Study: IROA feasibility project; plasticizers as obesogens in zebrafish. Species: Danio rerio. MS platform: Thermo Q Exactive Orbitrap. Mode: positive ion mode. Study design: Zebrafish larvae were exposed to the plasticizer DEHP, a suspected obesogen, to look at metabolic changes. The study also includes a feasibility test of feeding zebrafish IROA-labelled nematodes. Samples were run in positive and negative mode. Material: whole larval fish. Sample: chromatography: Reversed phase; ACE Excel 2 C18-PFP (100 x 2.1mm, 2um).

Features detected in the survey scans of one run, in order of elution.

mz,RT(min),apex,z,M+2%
114.055,0.80,1.4e5,-,-
119.084,0.80,3.4e5,-,-
128.521,0.80,2.4e5,-,-
181.033,0.80,1.2e5,-,-
225.120,0.80,8.4e4,-,-
202.039,0.80,6.7e4,-,-
230.150,0.80,6.4e4,-,-
153.769,0.80,7.8e4,-,-
198.062,0.81,6.2e4,-,-
105.104,0.81,2.0e5,-,-
150.022,0.81,1.6e5,-,-
160.518,0.81,9.5e4,-,-
240.071,0.81,8.9e4,-,-
132.004,0.81,8.7e4,-,-
207.206,0.81,7.7e4,-,-
203.052,0.81,7.3e4,-,-
148.043,0.81,7.0e4,-,-
333.073,0.81,7.0e4,-,-
198.097,0.81,6.5e4,-,-
102.013,0.81,4.9e4,-,-
191.102,0.82,3.3e5,-,-
115.087,0.82,2.2e5,-,-
139.531,0.82,1.4e5,-,-
187.024,0.82,1.3e5,-,-
117.055,0.82,9.7e4,-,-
226.055,0.82,5.6e4,-,-
304.162,0.82,4.3e4,-,-
163.060,0.82,2.0e5,-,-
169.013,0.82,6.0e4,-,-
199.062,0.82,5.2e4,-,-
243.183,0.82,1.4e5,1,35
275.134,0.82,1.2e5,-,-
106.114,0.82,4.8e4,-,-
301.582,0.82,4.3e4,-,-
262.102,0.83,7.8e4,-,-
292.577,0.83,6.6e4,-,-
298.096,0.83,6.4e4,-,-
182.048,0.83,9.8e4,-,-
117.068,0.83,1.6e5,-,-
81.014,0.83,7.3e4,-,-
